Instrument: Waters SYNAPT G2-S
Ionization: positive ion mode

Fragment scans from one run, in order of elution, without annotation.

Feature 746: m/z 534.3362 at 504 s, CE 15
> 533.3660 20;
> 534.3362 1000;
> 534.3682 12;
> 534.6604 176

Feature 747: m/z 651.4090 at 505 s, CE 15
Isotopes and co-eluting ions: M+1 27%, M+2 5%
> 651.4092 1000;
> 651.7324 25;
> 651.7464 11

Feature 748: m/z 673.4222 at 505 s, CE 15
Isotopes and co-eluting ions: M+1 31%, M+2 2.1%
> 673.4222 1000

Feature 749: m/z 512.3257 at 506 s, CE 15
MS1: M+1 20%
> 104.1078 20;
> 311.2540 7;
> 457.2314 96;
> 512.3237 1000

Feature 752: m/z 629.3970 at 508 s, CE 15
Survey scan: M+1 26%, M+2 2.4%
> 186.9815 5;
> 629.3967 1000

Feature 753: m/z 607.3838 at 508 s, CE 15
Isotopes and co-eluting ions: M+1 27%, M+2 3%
> 607.3834 1000;
> 607.7137 9

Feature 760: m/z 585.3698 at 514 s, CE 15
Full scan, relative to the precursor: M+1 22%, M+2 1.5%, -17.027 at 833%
> 584.3599 8;
> 585.3705 1000

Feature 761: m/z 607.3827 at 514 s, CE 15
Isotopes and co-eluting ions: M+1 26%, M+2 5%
> 584.0265 6;
> 607.3829 1000

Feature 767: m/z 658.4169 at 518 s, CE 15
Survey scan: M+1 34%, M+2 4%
> 658.4170 1000

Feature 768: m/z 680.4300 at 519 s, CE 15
> 184.0746 6;
> 680.4304 1000

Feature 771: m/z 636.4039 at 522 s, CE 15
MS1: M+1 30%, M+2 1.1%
> 635.4327 29;
> 636.4048 1000;
> 636.4435 8;
> 636.7271 104

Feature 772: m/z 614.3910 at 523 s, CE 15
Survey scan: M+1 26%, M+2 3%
> 614.3914 1000

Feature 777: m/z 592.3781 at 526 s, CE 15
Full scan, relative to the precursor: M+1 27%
> 591.4070 13;
> 592.3234 5;
> 592.3779 1000;
> 592.4175 5;
> 592.7027 87;
> 592.7596 5

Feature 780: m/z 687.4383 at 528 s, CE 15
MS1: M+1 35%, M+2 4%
> 686.0878 7;
> 686.4274 7;
> 687.3992 5;
> 687.4377 1000;
> 687.4960 6

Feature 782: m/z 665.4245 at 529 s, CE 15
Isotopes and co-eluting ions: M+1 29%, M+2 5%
> 665.4247 1000

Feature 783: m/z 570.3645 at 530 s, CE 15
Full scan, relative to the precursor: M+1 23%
> 510.2678 19;
> 511.2658 8;
> 570.3647 1000

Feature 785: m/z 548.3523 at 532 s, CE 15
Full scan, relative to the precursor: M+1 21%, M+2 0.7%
> 184.0751 9;
> 548.3518 1000

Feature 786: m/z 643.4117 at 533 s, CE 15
> 642.0692 6;
> 642.7395 5;
> 643.3773 5;
> 643.4114 1000

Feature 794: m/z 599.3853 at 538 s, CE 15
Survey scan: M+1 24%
> 598.0388 5;
> 598.3826 8;
> 598.7048 5;
> 599.3857 1000

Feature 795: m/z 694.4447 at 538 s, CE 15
> 693.4711 5;
> 694.4006 5;
> 694.4455 1000;
> 694.7648 15

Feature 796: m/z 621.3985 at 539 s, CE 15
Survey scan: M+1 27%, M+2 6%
> 598.0327 9;
> 621.3987 1000

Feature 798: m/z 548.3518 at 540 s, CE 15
> 102.0934 23;
> 104.1057 20;
> 124.9993 46;
> 184.0728 129;
> 223.9984 36;
> 239.9926 28;
> 504.3412 33;
> 522.3544 29;
> 522.3657 23;
> 548.3528 1000

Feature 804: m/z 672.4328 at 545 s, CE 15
> 184.0760 9;
> 650.6615 6;
> 672.4327 1000

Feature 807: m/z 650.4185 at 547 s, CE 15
> 649.4022 6;
> 650.4194 1000;
> 650.7237 6;
> 650.7358 9;
> 650.7495 12

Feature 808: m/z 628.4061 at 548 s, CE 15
> 628.3595 7;
> 628.4063 1000

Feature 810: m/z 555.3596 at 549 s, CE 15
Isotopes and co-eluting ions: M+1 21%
> 486.8480 5;
> 534.3281 5;
> 553.6765 5;
> 553.6870 7;
> 555.3593 1000

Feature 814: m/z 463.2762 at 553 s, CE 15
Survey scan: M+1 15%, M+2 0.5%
> 139.0371 103;
> 184.0776 105;
> 199.0919 163;
> 200.1016 109;
> 215.0928 161;
> 223.0525 119;
> 292.2974 231;
> 337.1638 238;
> 417.6984 107;
> 463.2767 1000

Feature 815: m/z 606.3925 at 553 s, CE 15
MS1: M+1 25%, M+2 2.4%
> 184.0745 14;
> 606.3942 1000

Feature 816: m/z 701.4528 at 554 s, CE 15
> 86.0971 18;
> 184.0741 113;
> 701.4529 1000

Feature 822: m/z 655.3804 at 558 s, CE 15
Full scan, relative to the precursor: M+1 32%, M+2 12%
> 654.4088 17;
> 654.6614 6;
> 654.8981 11;
> 655.3809 1000;
> 655.4196 9;
> 655.7427 7

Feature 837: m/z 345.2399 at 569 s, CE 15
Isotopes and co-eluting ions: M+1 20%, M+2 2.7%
> 105.0703 25;
> 121.8650 26;
> 163.1490 27;
> 210.0638 25;
> 230.1639 31;
> 265.1410 24;
> 287.2260 20;
> 289.1357 23;
> 289.1452 27;
> 345.2391 1000

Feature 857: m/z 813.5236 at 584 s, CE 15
> 86.0970 117;
> 125.0003 81;
> 184.0738 1000;
> 185.0770 76;
> 631.5078 54;
> 755.4984 177;
> 755.5125 54;
> 756.5021 64;
> 813.5118 130

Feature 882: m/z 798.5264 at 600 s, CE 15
> 184.0738 755;
> 737.4431 292;
> 738.4460 781;
> 738.4620 878;
> 739.4495 823;
> 739.4681 342;
> 740.4490 290;
> 786.5071 194;
> 798.5186 782;
> 798.5371 1000

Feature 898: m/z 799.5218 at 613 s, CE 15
> 89.0593 275;
> 184.0716 371;
> 374.2088 214;
> 701.4348 299;
> 738.4554 194;
> 739.4614 1000;
> 740.4460 453;
> 740.4655 231;
> 749.9480 204;
> 799.5188 856

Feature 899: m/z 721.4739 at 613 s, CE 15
> 146.9844 241;
> 481.0949 165;
> 575.5036 233;
> 576.5147 137;
> 577.5103 137;
> 597.4719 322;
> 597.4859 1000;
> 598.4902 499;
> 668.4197 137;
> 721.4747 981

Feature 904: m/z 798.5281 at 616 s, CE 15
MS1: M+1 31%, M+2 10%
> 86.0982 85;
> 162.9546 45;
> 184.0748 67;
> 737.4551 99;
> 738.4526 904;
> 739.4468 289;
> 739.4608 389;
> 740.4582 96;
> 796.5175 43;
> 798.5282 1000

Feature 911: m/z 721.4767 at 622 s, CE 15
> 239.1482 237;
> 454.2885 202;
> 575.5001 428;
> 575.5098 240;
> 597.4814 1000;
> 598.4894 414;
> 617.7812 275;
> 711.5958 247;
> 711.7780 244;
> 721.4780 425

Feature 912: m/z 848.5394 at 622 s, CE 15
> 575.5035 252;
> 597.4828 395;
> 597.4956 140;
> 598.4918 198;
> 721.4823 206;
> 780.5455 1000;
> 780.5611 410;
> 781.5444 435;
> 781.5595 354;
> 848.5518 264

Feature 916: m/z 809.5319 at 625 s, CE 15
> 86.0979 89;
> 125.0012 90;
> 146.9830 66;
> 184.0732 1000;
> 625.5093 139;
> 646.4009 89;
> 666.4144 61;
> 749.5045 95;
> 804.4904 89;
> 809.5314 141

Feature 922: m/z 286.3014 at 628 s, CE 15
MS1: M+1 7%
> 117.1089 33;
> 117.1133 24;
> 130.1249 37;
> 131.1241 46;
> 159.1591 35;
> 267.2282 26;
> 286.3016 1000

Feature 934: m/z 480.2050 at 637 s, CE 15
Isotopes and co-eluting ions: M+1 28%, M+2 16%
> 179.0695 220;
> 222.1101 323;
> 225.1316 374;
> 295.2054 1000;
> 295.2118 455;
> 297.2153 204;
> 313.2193 354;
> 421.3019 390;
> 421.3131 231;
> 422.3052 403

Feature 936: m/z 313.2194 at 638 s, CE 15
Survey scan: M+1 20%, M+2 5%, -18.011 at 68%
> 115.0623 1000;
> 151.1091 655;
> 167.0929 759;
> 168.0936 690;
> 258.9051 897;
> 286.0273 552;
> 296.2073 1000

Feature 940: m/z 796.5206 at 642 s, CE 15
> 89.0615 147;
> 184.0740 705;
> 673.5085 141;
> 674.5189 96;
> 737.4548 344;
> 738.4371 150;
> 738.4581 238;
> 780.0594 94;
> 794.8333 146;
> 796.5159 1000

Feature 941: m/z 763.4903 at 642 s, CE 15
> 89.0599 417;
> 461.8719 299;
> 598.8815 291;
> 615.8804 281;
> 645.0021 259;
> 675.4408 265;
> 732.8626 315;
> 748.9893 368;
> 754.2910 243;
> 763.4904 1000

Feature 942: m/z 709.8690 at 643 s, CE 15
> 559.5693 1000;
> 580.8425 713;
> 583.3756 771;
> 602.8788 656;
> 628.5793 648;
> 645.4345 984;
> 672.5848 656;
> 700.4169 672;
> 703.1151 746;
> 703.7859 886

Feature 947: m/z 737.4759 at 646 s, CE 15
> 549.3106 287;
> 577.3641 294;
> 644.4003 345;
> 653.9163 885;
> 707.9119 415;
> 718.3077 453;
> 724.4487 294;
> 727.0587 294;
> 731.1285 412;
> 737.4656 1000

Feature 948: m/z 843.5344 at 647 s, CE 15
> 184.0744 215;
> 576.6939 134;
> 618.8759 151;
> 661.5897 156;
> 797.1110 142;
> 822.6218 133;
> 829.3159 218;
> 829.5394 146;
> 843.5283 905;
> 843.5450 1000

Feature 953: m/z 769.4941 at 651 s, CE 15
> 159.1363 216;
> 184.0739 1000;
> 553.7166 198;
> 567.5277 205;
> 743.1349 209;
> 744.7913 189;
> 753.4755 205;
> 758.2949 288;
> 758.6678 196;
> 769.4961 287

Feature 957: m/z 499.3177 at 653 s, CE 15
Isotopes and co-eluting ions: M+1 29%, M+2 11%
> 88.0212 268;
> 238.0946 383;
> 264.2731 243;
> 271.0897 249;
> 278.1229 268;
> 329.7395 332;
> 443.2804 224;
> 455.6985 441;
> 472.8646 281;
> 499.3166 1000

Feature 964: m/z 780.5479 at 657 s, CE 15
> 184.0739 148;
> 575.5053 127;
> 597.4763 160;
> 597.4898 342;
> 598.4860 222;
> 721.4675 143;
> 721.4823 136;
> 722.4714 188;
> 755.8705 109;
> 780.5457 1000

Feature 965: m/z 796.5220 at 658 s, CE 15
> 184.0742 433;
> 597.8013 100;
> 627.2037 134;
> 673.5150 225;
> 695.4249 108;
> 737.4447 334;
> 738.1216 116;
> 738.4495 272;
> 757.0802 112;
> 796.5174 1000

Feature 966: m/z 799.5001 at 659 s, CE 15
> 184.0739 605;
> 581.6147 201;
> 665.4151 224;
> 711.4271 189;
> 715.9355 172;
> 756.7270 211;
> 786.0923 205;
> 787.8856 296;
> 791.1586 215;
> 799.5038 1000

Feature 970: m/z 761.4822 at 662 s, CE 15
> 184.0755 1000;
> 517.3400 169;
> 552.1328 316;
> 590.1121 243;
> 620.5486 158;
> 703.4561 179;
> 706.6353 149;
> 747.2687 232;
> 756.4776 188;
> 761.4911 243

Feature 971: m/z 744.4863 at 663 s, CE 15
> 184.0763 1000;
> 475.3005 420;
> 599.8649 430;
> 679.6208 450;
> 709.1157 490;
> 712.2498 685;
> 734.5914 575;
> 735.8399 515;
> 735.9720 520;
> 737.9982 515

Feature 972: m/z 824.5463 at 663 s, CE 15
> 442.0204 728;
> 524.5123 912;
> 574.8654 719;
> 597.0318 851;
> 665.9056 974;
> 794.2930 886;
> 797.7819 816;
> 802.1620 658;
> 805.4187 1000;
> 808.6174 991

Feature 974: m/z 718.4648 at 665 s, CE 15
> 510.3189 757;
> 562.3625 607;
> 594.0365 1000;
> 677.7702 907;
> 683.0067 613;
> 687.8989 595;
> 695.0865 584;
> 696.2010 700;
> 708.7676 630;
> 709.2682 693

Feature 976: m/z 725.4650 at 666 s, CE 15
> 430.2743 822;
> 467.7845 703;
> 582.3649 792;
> 637.6443 822;
> 691.6675 695;
> 692.2605 844;
> 705.4234 703;
> 715.0612 733;
> 717.7245 762;
> 725.4641 1000

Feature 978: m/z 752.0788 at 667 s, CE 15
> 133.0856 624;
> 474.5527 945;
> 552.1304 715;
> 611.3621 679;
> 663.9217 1000;
> 691.8395 936;
> 724.4476 633;
> 736.0649 670;
> 741.0444 936;
> 750.2512 652

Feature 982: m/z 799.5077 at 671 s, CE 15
> 86.0986 441;
> 184.0753 1000;
> 490.2827 758;
> 495.7979 461;
> 600.1193 610;
> 666.4988 391;
> 715.1315 375;
> 729.9737 586;
> 740.4714 453;
> 787.2594 445

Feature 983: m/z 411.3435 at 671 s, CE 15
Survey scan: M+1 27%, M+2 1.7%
> 86.9646 67;
> 206.1291 112;
> 278.7683 72;
> 411.3389 1000;
> 411.3470 644

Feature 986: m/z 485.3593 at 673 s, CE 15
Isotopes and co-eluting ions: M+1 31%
> 84.9711 8;
> 146.9696 7;
> 341.2270 12;
> 355.6739 10;
> 368.1834 7;
> 383.9705 11;
> 467.5404 7;
> 480.3025 9;
> 481.9611 7;
> 485.3597 1000

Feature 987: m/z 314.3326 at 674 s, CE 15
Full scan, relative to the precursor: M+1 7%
> 133.9280 80;
> 141.0005 78;
> 173.1706 87;
> 182.0681 145;
> 193.9424 158;
> 197.2064 61;
> 249.2788 65;
> 268.1465 69;
> 281.3188 91;
> 314.3320 1000

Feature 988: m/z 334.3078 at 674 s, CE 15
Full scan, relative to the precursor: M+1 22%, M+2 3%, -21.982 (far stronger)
> 75.9902 621;
> 117.9830 458;
> 128.1047 419;
> 186.1186 438;
> 189.8184 512;
> 203.1450 372;
> 217.0622 1000;
> 261.1084 628;
> 282.2788 860;
> 293.0950 441

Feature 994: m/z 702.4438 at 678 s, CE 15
> 184.0728 1000;
> 184.0784 874;
> 384.2361 715;
> 417.2636 840;
> 423.7729 908;
> 536.2418 705;
> 682.4267 975;
> 682.8294 879;
> 687.4385 792;
> 689.7659 908

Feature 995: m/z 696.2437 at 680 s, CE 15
> 87.0449 447;
> 426.2534 411;
> 495.3139 447;
> 519.1164 411;
> 542.3482 637;
> 658.1541 982;
> 658.3968 411;
> 686.4006 440;
> 694.2034 619;
> 694.4614 1000

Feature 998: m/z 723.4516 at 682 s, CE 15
> 140.8433 270;
> 521.0591 422;
> 529.1589 279;
> 538.5308 409;
> 586.7567 323;
> 683.8390 472;
> 694.7573 320;
> 711.6099 311;
> 713.4335 457;
> 723.4550 1000

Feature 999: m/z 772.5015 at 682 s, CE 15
> 184.0739 1000;
> 313.1924 195;
> 356.4301 258;
> 402.4916 219;
> 523.9988 226;
> 528.3407 279;
> 549.9615 211;
> 724.4329 205;
> 751.6453 361;
> 756.4705 242

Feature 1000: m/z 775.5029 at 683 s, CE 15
> 184.0728 687;
> 239.1487 284;
> 516.5261 436;
> 675.6168 309;
> 725.9388 429;
> 736.1053 313;
> 749.9879 309;
> 757.3271 1000;
> 764.4771 451;
> 772.1417 436

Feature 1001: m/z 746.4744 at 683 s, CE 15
> 184.0705 1000;
> 184.0754 927;
> 306.8663 604;
> 445.2768 623;
> 519.3230 621;
> 546.3236 536;
> 606.3685 577;
> 626.9918 548;
> 677.8225 760;
> 679.6255 517

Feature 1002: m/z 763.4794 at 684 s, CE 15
> 294.1842 627;
> 516.5542 456;
> 554.9400 450;
> 605.2018 438;
> 665.9447 450;
> 684.1736 420;
> 699.7844 426;
> 738.4718 1000;
> 755.5959 681;
> 763.4770 901

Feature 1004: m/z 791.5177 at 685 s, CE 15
> 149.8731 445;
> 267.9197 427;
> 416.2632 462;
> 513.9772 480;
> 750.3037 544;
> 760.5687 503;
> 764.8871 480;
> 765.8783 643;
> 778.2375 486;
> 789.9943 1000

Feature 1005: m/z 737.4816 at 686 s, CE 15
> 199.0986 538;
> 527.3215 807;
> 536.8493 1000;
> 563.2039 815;
> 573.1454 588;
> 636.3981 580;
> 646.1826 655;
> 647.0941 630;
> 678.7552 571;
> 683.9279 571

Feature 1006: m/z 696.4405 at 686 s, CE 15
> 213.1113 587;
> 415.3995 736;
> 417.2678 1000;
> 463.2986 810;
> 524.9845 612;
> 526.0797 702;
> 592.3756 678;
> 595.3640 554;
> 681.9174 562;
> 687.1045 644

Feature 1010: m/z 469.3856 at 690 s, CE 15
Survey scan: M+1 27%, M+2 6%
> 118.1016 11;
> 189.9335 13;
> 200.0000 12;
> 218.2379 15;
> 250.1975 11;
> 274.0108 19;
> 360.0490 13;
> 374.8073 12;
> 464.6800 10;
> 469.3858 1000

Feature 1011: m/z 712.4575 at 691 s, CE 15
> 369.0804 765;
> 421.2682 765;
> 427.9299 1000;
> 459.2954 963;
> 467.5605 778;
> 529.0051 778;
> 588.3658 1000;
> 671.4147 889;
> 699.5963 778;
> 706.7989 926

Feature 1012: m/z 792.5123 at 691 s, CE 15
> 533.3279 324;
> 570.5110 328;
> 651.6566 425;
> 672.4052 360;
> 676.0610 368;
> 766.9927 328;
> 778.4864 292;
> 790.9081 393;
> 792.5091 1000;
> 792.5229 342

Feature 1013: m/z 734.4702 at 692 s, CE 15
> 89.0599 669;
> 401.2691 692;
> 424.7443 769;
> 440.1249 1000;
> 484.3013 661;
> 505.3410 577;
> 525.5286 615;
> 583.6948 753;
> 679.9449 592;
> 724.1733 623

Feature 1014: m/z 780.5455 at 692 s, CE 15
> 86.0969 203;
> 575.5026 333;
> 597.3869 202;
> 597.4806 365;
> 597.4935 202;
> 598.4757 258;
> 598.4930 227;
> 722.4706 238;
> 723.4950 264;
> 780.5402 1000

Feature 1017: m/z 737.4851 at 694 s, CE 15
> 175.9452 465;
> 506.4701 497;
> 589.1755 478;
> 702.2401 465;
> 703.8155 490;
> 717.4428 478;
> 723.6698 516;
> 726.7042 465;
> 731.2124 529;
> 737.4923 1000

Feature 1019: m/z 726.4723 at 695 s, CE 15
> 488.2899 262;
> 555.3538 282;
> 642.4056 393;
> 644.5240 315;
> 659.4151 271;
> 685.4284 1000;
> 685.4423 456;
> 686.4313 727;
> 686.4430 572;
> 726.4625 752

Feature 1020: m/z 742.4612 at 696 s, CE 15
> 184.0719 732;
> 479.4831 901;
> 492.3108 1000;
> 506.8298 838;
> 544.9465 683;
> 637.0581 866;
> 698.9418 584;
> 706.4039 725;
> 720.2424 493;
> 732.4767 781

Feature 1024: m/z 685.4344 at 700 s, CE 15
> 685.4351 1000

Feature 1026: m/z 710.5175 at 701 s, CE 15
> 439.2030 274;
> 440.2065 377;
> 495.2644 356;
> 496.2684 1000;
> 497.2708 229;
> 552.3300 668;
> 608.3903 506;
> 608.4014 253;
> 664.4556 926;
> 665.4578 377

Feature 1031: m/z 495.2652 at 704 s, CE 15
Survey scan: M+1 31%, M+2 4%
> 153.0696 35;
> 251.0468 58;
> 327.0779 1000;
> 328.0804 220;
> 383.1372 340;
> 383.1462 206;
> 384.1443 182;
> 439.2047 621;
> 440.2054 202;
> 495.2654 484

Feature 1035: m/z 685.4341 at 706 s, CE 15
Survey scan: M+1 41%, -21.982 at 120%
> 685.4341 1000

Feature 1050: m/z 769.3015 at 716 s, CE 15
> 184.0734 1000;
> 415.2747 166;
> 450.2865 145;
> 460.7929 172;
> 560.3536 168;
> 567.9720 166;
> 654.3940 155;
> 758.1335 349;
> 761.6794 164;
> 767.6769 523

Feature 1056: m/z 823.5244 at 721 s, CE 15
> 184.0750 675;
> 392.2579 667;
> 460.7790 558;
> 466.2327 583;
> 594.8768 808;
> 700.2206 667;
> 749.9476 775;
> 765.3366 608;
> 775.4669 592;
> 786.8499 1000

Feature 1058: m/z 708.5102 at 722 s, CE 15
> 383.1384 228;
> 495.2668 1000;
> 551.3237 239;
> 551.3341 177;
> 552.3320 180;
> 607.3887 367;
> 608.3976 191;
> 663.4508 394;
> 663.4623 180;
> 664.4528 418

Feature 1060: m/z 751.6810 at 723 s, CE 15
> 455.2925 716;
> 571.1050 977;
> 588.3704 600;
> 639.5978 1000;
> 639.7697 638;
> 641.6319 816;
> 650.6094 577;
> 728.5367 731;
> 749.8785 608;
> 750.0861 677

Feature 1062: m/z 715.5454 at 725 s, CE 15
> 278.1848 207;
> 322.0563 295;
> 384.2703 261;
> 532.6638 305;
> 587.5076 383;
> 601.3781 220;
> 676.0705 210;
> 697.6062 393;
> 713.9882 450;
> 715.5463 1000

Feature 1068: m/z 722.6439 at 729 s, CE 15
> 495.5473 449;
> 511.2568 542;
> 542.4882 510;
> 571.3755 713;
> 588.4554 449;
> 604.1232 492;
> 623.3720 470;
> 665.6801 572;
> 679.4428 1000;
> 722.6390 786

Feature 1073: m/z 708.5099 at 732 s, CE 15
> 383.1428 331;
> 439.1984 387;
> 495.2682 1000;
> 496.2707 516;
> 551.3286 657;
> 607.3892 925;
> 608.3966 480;
> 663.4481 511;
> 664.4560 530;
> 696.1161 308

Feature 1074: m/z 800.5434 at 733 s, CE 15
> 184.0731 1000;
> 199.1121 235;
> 502.8164 319;
> 619.4774 400;
> 620.4775 256;
> 622.0479 304;
> 740.4752 544;
> 771.9855 324;
> 797.9374 276;
> 800.5497 684

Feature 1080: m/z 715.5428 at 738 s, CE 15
> 89.0605 79;
> 184.0748 111;
> 263.2418 82;
> 515.3057 90;
> 635.3979 96;
> 635.9179 99;
> 637.1281 90;
> 673.9203 129;
> 690.6753 135;
> 715.5380 1000

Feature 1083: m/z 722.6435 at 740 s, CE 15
> 392.6898 384;
> 501.5497 402;
> 511.2463 616;
> 552.0742 390;
> 560.5493 774;
> 599.4946 1000;
> 600.4989 520;
> 605.7168 488;
> 698.4406 701;
> 722.6474 494

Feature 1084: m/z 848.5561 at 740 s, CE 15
> 600.5067 293;
> 723.4869 222;
> 782.5573 465;
> 782.5722 576;
> 783.5778 270;
> 789.4645 208;
> 789.4866 426;
> 790.4865 349;
> 848.5493 1000;
> 848.5672 390

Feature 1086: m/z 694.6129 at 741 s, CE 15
> 151.0759 603;
> 153.0912 945;
> 265.2517 863;
> 296.8793 658;
> 349.2298 589;
> 436.8367 685;
> 468.2851 904;
> 638.4129 603;
> 678.5662 616;
> 678.7757 1000

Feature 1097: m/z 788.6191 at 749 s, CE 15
> 86.0978 125;
> 124.9999 48;
> 184.0739 1000;
> 185.0779 166;
> 702.4488 34;
> 788.6102 131

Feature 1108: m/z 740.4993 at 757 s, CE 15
> 184.0740 507;
> 363.1621 361;
> 363.1744 1000;
> 419.2296 797;
> 572.7322 500;
> 610.7678 371;
> 644.8057 371;
> 681.9329 477;
> 731.4532 442;
> 737.4580 342

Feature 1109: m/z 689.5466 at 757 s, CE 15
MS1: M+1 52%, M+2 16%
> 304.2465 15;
> 504.3210 20;
> 518.3287 18;
> 548.8327 19;
> 555.3480 17;
> 586.3707 15;
> 603.9965 29;
> 628.8995 16;
> 668.3760 21;
> 689.5463 1000

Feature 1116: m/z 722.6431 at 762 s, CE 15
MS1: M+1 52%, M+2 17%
> 259.1562 550;
> 487.7403 674;
> 599.5059 1000;
> 605.1865 791;
> 610.8917 708;
> 623.9026 495;
> 687.0882 571;
> 706.4803 599;
> 718.7133 461;
> 722.6400 571

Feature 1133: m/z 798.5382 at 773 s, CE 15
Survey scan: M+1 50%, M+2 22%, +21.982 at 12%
> 184.0754 165;
> 577.5107 50;
> 739.4521 242;
> 739.4686 664;
> 740.4504 56;
> 740.4644 222;
> 740.4790 107;
> 741.4802 53;
> 798.5312 988;
> 798.5463 1000

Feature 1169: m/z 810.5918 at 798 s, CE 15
> 125.0011 142;
> 146.9822 177;
> 184.0733 1000;
> 626.5178 468;
> 627.5231 295;
> 628.5292 131;
> 750.5126 324;
> 751.5172 183;
> 808.5769 133;
> 810.5938 757

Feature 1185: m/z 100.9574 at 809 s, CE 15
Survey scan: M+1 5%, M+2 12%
> 50.8822 1000;
> 52.2903 703;
> 59.4052 973;
> 72.0288 405;
> 74.6576 405

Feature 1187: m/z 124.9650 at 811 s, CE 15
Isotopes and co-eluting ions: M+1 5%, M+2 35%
> 89.8764 600;
> 107.1076 467;
> 121.6723 1000

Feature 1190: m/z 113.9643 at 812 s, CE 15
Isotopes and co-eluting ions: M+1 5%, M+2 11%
> 61.8998 1000;
> 63.0030 429;
> 69.9392 581;
> 74.0011 538;
> 82.0605 398;
> 87.0046 667;
> 87.0143 484;
> 99.0303 989;
> 103.0248 559;
> 103.8709 387

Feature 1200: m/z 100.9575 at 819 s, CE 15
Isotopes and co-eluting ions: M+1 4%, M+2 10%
> 53.6806 582;
> 54.7963 523;
> 74.6795 1000

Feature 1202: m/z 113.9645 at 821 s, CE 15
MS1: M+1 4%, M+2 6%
> 58.9020 283;
> 68.0116 566;
> 71.0439 504;
> 77.9132 509;
> 78.0811 358;
> 89.1044 1000;
> 95.9253 434;
> 98.9588 264;
> 101.9465 562;
> 106.8837 396

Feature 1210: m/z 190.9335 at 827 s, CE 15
> 107.9098 473;
> 111.9701 1000;
> 112.9585 649;
> 113.9657 562;
> 132.9025 702;
> 132.9088 329;
> 144.8670 348;
> 149.9440 649;
> 150.9347 597;
> 168.9289 982

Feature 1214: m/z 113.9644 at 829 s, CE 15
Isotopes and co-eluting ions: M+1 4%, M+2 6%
> 90.9446 694;
> 96.8605 571;
> 98.0945 510;
> 104.8950 1000;
> 112.0976 388

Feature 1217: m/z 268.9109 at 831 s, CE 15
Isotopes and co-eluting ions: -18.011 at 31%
> 70.9444 647;
> 132.9056 649;
> 150.9160 582;
> 185.8834 737;
> 188.8781 1000;
> 190.8779 754;
> 209.8739 825;
> 211.8974 614;
> 227.8832 667;
> 231.7863 649

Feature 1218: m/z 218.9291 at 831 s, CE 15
> 84.9607 144;
> 108.0560 163;
> 132.9034 1000;
> 133.9144 385;
> 138.9650 202;
> 149.9064 183;
> 204.0823 192;
> 209.8771 586;
> 215.7923 212;
> 217.0909 260

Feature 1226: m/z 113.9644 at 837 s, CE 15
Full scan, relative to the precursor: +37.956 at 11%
> 75.0755 1000;
> 88.9112 684;
> 97.0267 368;
> 103.9842 869;
> 104.0164 816;
> 107.0280 658;
> 113.9643 447

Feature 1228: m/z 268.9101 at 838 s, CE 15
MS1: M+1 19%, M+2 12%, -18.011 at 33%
> 144.8674 1000;
> 148.9197 428;
> 155.8602 810;
> 157.8921 488;
> 184.8654 690;
> 190.8813 417;
> 192.8727 916;
> 202.8828 512;
> 212.8829 451;
> 264.7997 643

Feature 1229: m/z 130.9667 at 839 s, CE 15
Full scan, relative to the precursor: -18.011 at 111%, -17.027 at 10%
> 97.9579 1000

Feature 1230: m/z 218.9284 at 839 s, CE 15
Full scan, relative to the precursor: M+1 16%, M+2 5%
> 55.9360 559;
> 111.8948 667;
> 115.0555 791;
> 136.0224 949;
> 143.0733 716;
> 151.9209 692;
> 169.9362 590;
> 197.1149 1000;
> 209.8736 744;
> 210.8759 590

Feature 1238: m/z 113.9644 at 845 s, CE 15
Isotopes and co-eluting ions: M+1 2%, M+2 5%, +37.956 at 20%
> 50.9724 870;
> 95.9299 783;
> 102.9973 858;
> 111.0107 1000

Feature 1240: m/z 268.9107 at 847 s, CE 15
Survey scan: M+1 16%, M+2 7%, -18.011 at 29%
> 132.9043 343;
> 139.8661 427;
> 150.9096 336;
> 190.8820 322;
> 192.8702 657;
> 205.8831 678;
> 206.8208 301;
> 210.8810 1000;
> 236.0460 427;
> 261.7866 301
